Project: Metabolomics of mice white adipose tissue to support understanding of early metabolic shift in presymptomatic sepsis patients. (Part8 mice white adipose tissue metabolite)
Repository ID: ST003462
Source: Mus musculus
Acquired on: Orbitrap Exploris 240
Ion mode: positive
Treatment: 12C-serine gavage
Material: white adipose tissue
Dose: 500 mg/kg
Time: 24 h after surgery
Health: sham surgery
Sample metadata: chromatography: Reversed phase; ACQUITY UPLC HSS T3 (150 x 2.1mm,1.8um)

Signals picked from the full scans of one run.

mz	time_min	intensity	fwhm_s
518.812	11.15	7.4e4	20
97.101	11.15	6.9e4	11
192.008	11.16	6.5e4	5
422.327	11.17	1.2e5	14
306.300	11.17	9.2e4	5
472.780	11.17	8.8e4	24
352.321	11.17	8.7e4	7
503.799	11.17	6.8e4	11
103.075	11.17	6.6e4	9
196.126	11.17	6.4e4	5
225.185	11.17	6.0e4	25
86.060	11.18	9.5e4	101
233.175	11.18	7.4e4	5
84.044	11.18	7.2e4	13
206.988	11.18	6.4e4	6
820.500	11.19	4.8e5	5
292.285	11.19	3.4e5	5
297.241	11.19	1.8e5	7
209.190	11.19	8.5e4	79
543.842	11.19	8.3e4	28
434.853	11.19	7.1e4	7
308.280	11.19	5.9e4	7
141.001	11.19	5.4e4	9
659.288	11.21	3.2e5	5
637.305	11.21	2.4e5	6
584.437	11.21	1.9e5	6
512.316	11.21	1.5e5	4
407.337	11.21	1.2e5	4
199.126	11.21	6.7e4	13
361.222	11.21	5.9e4	13
691.350	11.22	1.5e5	58
513.322	11.22	1.2e5	49
675.262	11.22	1.2e5	5
668.348	11.22	1.0e5	3
363.311	11.23	6.2e5	5
127.112	11.23	7.2e4	36
135.102	11.23	6.1e4	6
150.113	11.23	5.5e4	5
776.473	11.24	4.2e5	6
341.267	11.24	7.4e4	5
492.364	11.24	7.3e4	9
218.211	11.24	6.1e4	10
389.306	11.25	1.0e5	5
158.962	11.25	7.1e4	12
533.341	11.25	6.8e4	5
369.384	11.25	6.0e4	3
287.269	11.25	5.9e4	5
540.411	11.26	2.3e5	5
684.297	11.26	1.2e5	91
565.855	11.26	7.8e4	10
113.096	11.26	7.1e4	19
136.990	11.26	6.8e4	9
184.144	11.26	6.0e4	10
300.290	11.26	5.9e4	5
732.448	11.27	3.9e5	6
522.753	11.27	6.1e4	12
88.022	11.27	6.1e4	12
269.248	11.28	3.6e5	7
315.253	11.28	8.1e4	10
213.160	11.28	7.0e4	19
615.488	11.28	6.1e4	5
557.347	11.29	1.3e5	12
249.206	11.29	8.5e4	60
528.768	11.29	8.5e4	25
253.143	11.29	8.3e4	14
153.127	11.29	7.0e4	11
237.185	11.29	6.0e4	5
471.796	11.29	5.7e4	8
688.421	11.30	3.2e5	6
556.342	11.30	1.4e5	6
309.240	11.30	9.6e4	9
571.461	11.30	6.9e4	5
331.889	11.30	6.9e4	7
183.138	11.30	6.9e4	4
573.859	11.30	6.4e4	9
280.263	11.31	2.3e5	6
694.496	11.31	1.4e5	114
470.351	11.31	1.3e5	13
527.434	11.31	7.3e4	7
73.969	11.31	6.8e4	23
302.245	11.31	6.7e4	3
200.164	11.31	6.7e4	6
70.073	11.31	6.0e4	5
644.395	11.33	2.8e5	6
600.368	11.33	1.9e5	6
426.324	11.33	1.7e5	9
448.336	11.33	1.6e5	6
631.392	11.33	9.6e4	8
229.143	11.33	6.1e4	9
127.075	11.34	7.2e4	76
313.178	11.34	7.0e4	5
326.147	11.34	6.9e4	13
103.050	11.34	6.8e4	18
185.154	11.34	6.4e4	4
119.086	11.34	6.2e4	10
349.237	11.35	1.7e5	5
452.358	11.35	8.7e4	4
327.078	11.35	8.3e4	79
834.614	11.35	6.8e4	7
215.126	11.35	6.1e4	12
503.799	11.35	5.8e4	7
311.257	11.36	6.8e4	6
67.054	11.36	6.5e4	21
343.296	11.36	6.4e4	10
192.008	11.36	6.1e4	5
483.409	11.36	5.7e4	3
257.190	11.37	6.8e4	6
481.891	11.37	6.0e4	16
233.175	11.37	5.4e4	4
790.589	11.39	1.5e5	8
579.361	11.39	7.7e4	3
746.562	11.40	2.6e5	8
350.327	11.40	1.5e5	47
404.312	11.40	9.6e4	7
804.490	11.40	9.0e4	3
551.345	11.40	7.0e4	7
478.368	11.40	6.9e4	9
300.290	11.40	6.1e4	11
521.829	11.40	6.0e4	5
258.214	11.41	8.6e4	45
684.202	11.41	6.9e4	3
452.394	11.41	6.0e4	9
89.964	11.41	5.7e4	11
289.274	11.42	2.1e5	22
565.855	11.42	9.9e4	5
337.932	11.42	7.6e4	18
268.227	11.42	6.7e4	10
244.227	11.42	5.7e4	10
361.222	11.42	5.7e4	6
434.852	11.44	8.6e4	39
72.044	11.44	8.6e4	30
111.080	11.44	7.9e4	114
446.802	11.44	7.4e4	37
538.539	11.44	6.9e4	34
716.437	11.44	6.6e4	8
702.536	11.45	4.1e5	8
177.956	11.45	7.8e4	20
257.247	11.45	7.3e4	30
313.310	11.45	6.8e4	27
125.032	11.46	9.2e4	42
103.075	11.46	6.8e4	11
184.133	11.46	6.3e4	12
152.107	11.46	5.4e4	7
595.372	11.47	7.4e4	11
155.047	11.47	6.6e4	5
422.311	11.47	5.5e4	3
207.159	11.48	6.4e4	18
193.159	11.48	6.1e4	11
267.268	11.48	6.0e4	5
125.107	11.48	5.6e4	6
658.510	11.49	5.6e5	9
313.177	11.49	5.9e4	7
207.174	11.49	5.9e4	5
521.773	11.49	5.9e4	12
244.191	11.50	9.2e4	115
174.962	11.50	7.6e4	15
135.102	11.50	7.3e4	5
199.126	11.51	7.2e4	16
514.419	11.51	7.1e4	7
85.101	11.52	8.3e4	65
619.527	11.52	8.0e4	105
564.359	11.52	7.7e4	31
114.066	11.52	6.6e4	4
529.332	11.52	5.8e4	4
553.407	11.53	4.8e5	25
492.364	11.53	7.9e4	4
359.243	11.53	7.8e4	16
256.300	11.53	5.7e4	3
573.358	11.54	9.0e4	27
565.855	11.54	6.4e4	3
239.126	11.54	5.7e4	7
549.455	11.56	8.2e4	18
230.890	11.56	6.8e4	9
517.778	11.56	6.6e4	22
470.351	11.57	9.2e4	13
469.296	11.57	8.2e4	29
477.802	11.57	6.1e4	6
200.165	11.57	5.9e4	11
193.970	11.58	9.0e4	134
98.079	11.58	8.5e4	38
215.126	11.58	7.1e4	20
129.048	11.58	6.7e4	11
70.073	11.58	6.7e4	15
183.174	11.58	6.3e4	20
369.384	11.58	6.2e4	5
192.008	11.58	5.3e4	5
548.452	11.59	2.3e5	41
448.337	11.59	8.7e4	11
295.226	11.59	7.3e4	12
470.812	11.59	6.3e4	3
196.126	11.59	6.0e4	11
336.326	11.60	8.0e4	41
579.361	11.61	7.9e4	14
187.096	11.61	7.3e4	21
331.889	11.61	6.5e4	16
267.231	11.61	6.2e4	7
340.358	11.62	2.0e5	25
187.133	11.62	7.3e4	44
152.969	11.62	7.1e4	8
428.381	11.62	7.0e4	11
67.054	11.62	6.5e4	11
313.178	11.62	5.8e4	5
549.507	11.62	5.5e4	5
477.301	11.63	8.8e4	17
716.436	11.63	6.0e4	5
319.284	11.63	5.6e4	3
371.363	11.64	2.8e5	6
551.346	11.64	7.8e4	26
150.112	11.64	6.5e4	24
617.384	11.64	5.7e4	9
438.379	11.65	5.6e5	9
255.232	11.65	4.4e5	7
394.353	11.65	2.3e5	11
427.378	11.65	2.3e5	34
277.214	11.65	1.3e5	6
426.324	11.65	1.0e5	7
469.329	11.65	8.4e4	32
197.117	11.65	8.0e4	32
143.107	11.65	7.2e4	19
320.921	11.65	6.4e4	5
272.258	11.66	2.1e5	5
269.211	11.66	8.1e4	38
84.044	11.66	8.1e4	73
339.251	11.66	8.1e4	4
148.097	11.66	6.6e4	11
237.221	11.68	1.4e5	11
377.326	11.68	1.4e5	10
404.311	11.68	9.1e4	6
113.096	11.68	7.5e4	49
358.274	11.68	6.5e4	4
514.789	11.68	5.7e4	4
315.253	11.69	4.8e5	6
449.360	11.69	1.2e5	35
653.406	11.69	9.0e4	9
595.371	11.69	8.0e4	9
337.235	11.69	8.0e4	5
190.988	11.69	7.5e4	21
347.125	11.69	6.5e4	16
129.091	11.69	6.3e4	9
106.086	11.69	5.9e4	16
447.282	11.69	5.8e4	9
395.356	11.69	5.8e4	3
177.956	11.70	7.6e4	33
213.185	11.71	6.8e4	35
477.301	11.71	6.5e4	6
521.828	11.71	6.3e4	3
394.301	11.71	6.1e4	6
746.562	11.72	2.5e5	7
388.342	11.72	9.0e4	9
326.147	11.72	7.4e4	26
287.269	11.72	7.1e4	13
111.044	11.72	6.4e4	10
359.243	11.72	5.4e4	5
402.358	11.73	1.0e5	19
244.191	11.73	8.1e4	20
503.799	11.73	7.0e4	17
393.298	11.74	2.4e5	13
281.912	11.74	8.3e4	103
88.022	11.74	7.6e4	47
288.290	11.74	6.6e4	10
200.165	11.74	6.4e4	4
155.047	11.74	6.3e4	7
142.086	11.74	6.3e4	9
237.185	11.74	6.0e4	5
157.084	11.74	5.9e4	9
114.066	11.74	5.5e4	6
270.315	11.75	1.3e5	6
665.460	11.75	1.1e5	218
267.268	11.75	8.1e4	22
371.101	11.76	4.3e5	5
702.536	11.76	3.6e5	8
537.149	11.76	1.8e5	5
491.309	11.76	8.9e4	24
199.133	11.76	7.3e4	24
529.332	11.76	7.2e4	15
361.222	11.76	6.4e4	5
343.296	11.76	5.9e4	11
535.335	11.78	1.1e5	154
257.247	11.78	7.8e4	24
532.710	11.78	7.6e4	37
241.180	11.78	7.2e4	13
221.153	11.78	6.6e4	4
168.102	11.78	6.6e4	27
522.753	11.78	5.6e4	5
658.510	11.79	5.3e5	7
143.070	11.79	9.3e4	46
587.868	11.79	8.5e4	27
89.964	11.79	7.0e4	5
328.011	11.79	6.8e4	9
632.277	11.79	6.3e4	8
565.855	11.79	5.9e4	11
376.819	11.79	5.9e4	8
311.164	11.80	1.2e5	6
135.117	11.80	8.2e4	53
197.154	11.80	7.5e4	44
444.405	11.81	9.8e4	32
521.828	11.81	8.8e4	18
213.160	11.81	8.6e4	39
244.227	11.81	6.3e4	10
628.381	11.81	6.2e4	13
253.143	11.81	5.9e4	11
617.384	11.82	7.4e4	6
218.211	11.82	7.2e4	5
309.241	11.82	6.2e4	5
253.946	11.82	5.9e4	6
614.484	11.83	6.1e5	7
172.170	11.83	7.6e4	47
761.588	11.83	7.2e4	7
185.154	11.83	6.8e4	21
369.384	11.84	2.5e5	8
249.206	11.84	7.7e4	89
331.889	11.84	7.5e4	32
174.962	11.84	7.4e4	17
543.842	11.84	7.0e4	5
184.133	11.84	6.2e4	21
537.535	11.85	1.8e5	158
730.531	11.85	1.1e5	8
719.703	11.85	6.3e4	8
136.990	11.86	8.2e4	46
207.159	11.86	7.1e4	11
469.329	11.86	6.9e4	14
804.489	11.86	6.0e4	9
760.463	11.86	5.6e4	5
70.073	11.87	8.9e4	15
571.461	11.88	2.2e5	7
97.101	11.88	7.8e4	42
624.236	11.88	7.7e4	67
564.359	11.88	7.5e4	31
446.801	11.88	6.6e4	17
281.211	11.88	6.4e4	8
114.066	11.88	5.7e4	3
245.051	11.88	5.6e4	5
291.195	11.90	8.5e4	95
158.118	11.91	6.2e4	9
114.055	11.91	5.8e4	5
686.505	11.92	1.6e5	9
319.284	11.92	8.4e4	37
154.123	11.92	8.4e4	11
529.332	11.92	7.7e4	5
143.107	11.92	6.1e4	12
172.170	11.92	6.0e4	5
440.410	11.93	2.6e5	5
377.229	11.93	2.1e5	5
348.275	11.93	9.8e4	6
537.463	11.93	6.6e4	18
270.279	11.94	1.8e5	6
135.080	11.94	6.0e4	4
93.070	11.94	5.6e4	8
556.442	11.94	5.4e4	10
643.482	11.95	8.3e4	8
148.097	11.95	7.3e4	5
481.890	11.95	6.8e4	17
287.269	11.95	6.5e4	10
150.112	11.95	5.7e4	5
207.174	11.95	5.3e4	14
361.222	11.96	7.0e4	17
470.812	11.96	6.2e4	13
595.371	11.97	8.9e4	14
131.070	11.97	8.0e4	49
579.361	11.97	7.8e4	29
181.987	11.97	5.7e4	5
470.351	11.97	5.4e4	4
438.379	11.98	5.2e5	9
642.479	11.98	2.4e5	9
271.206	11.98	1.1e5	9
469.295	11.98	9.0e4	20
200.165	11.98	8.7e4	12
601.375	11.98	6.6e4	9
175.036	11.98	6.4e4	9
300.290	11.99	3.7e5	6
183.138	11.99	8.2e4	101
190.988	11.99	8.2e4	33
395.356	11.99	6.8e4	3
337.932	11.99	6.1e4	12
388.394	12.01	2.5e5	7
70.073	12.01	7.3e4	22
434.852	12.01	7.2e4	5
322.272	12.01	7.2e4	5
246.178	12.01	6.5e4	22
119.086	12.01	6.2e4	17
477.301	12.02	9.9e4	11
431.778	12.02	5.8e4	9
598.452	12.03	2.4e5	10
533.280	12.03	1.7e5	7
115.039	12.03	1.5e5	226
760.463	12.03	8.9e4	9
343.296	12.03	6.0e4	3
730.531	12.04	8.8e4	3
380.337	12.04	6.9e4	21
253.946	12.04	5.8e4	7
631.392	12.05	8.4e4	37
196.126	12.05	6.5e4	13
415.211	12.06	7.1e4	47
158.118	12.06	6.9e4	9
177.112	12.06	5.9e4	5
285.298	12.07	7.3e4	30
197.117	12.07	6.7e4	26
175.096	12.07	6.4e4	6
154.123	12.07	6.0e4	11
206.988	12.08	6.8e4	20
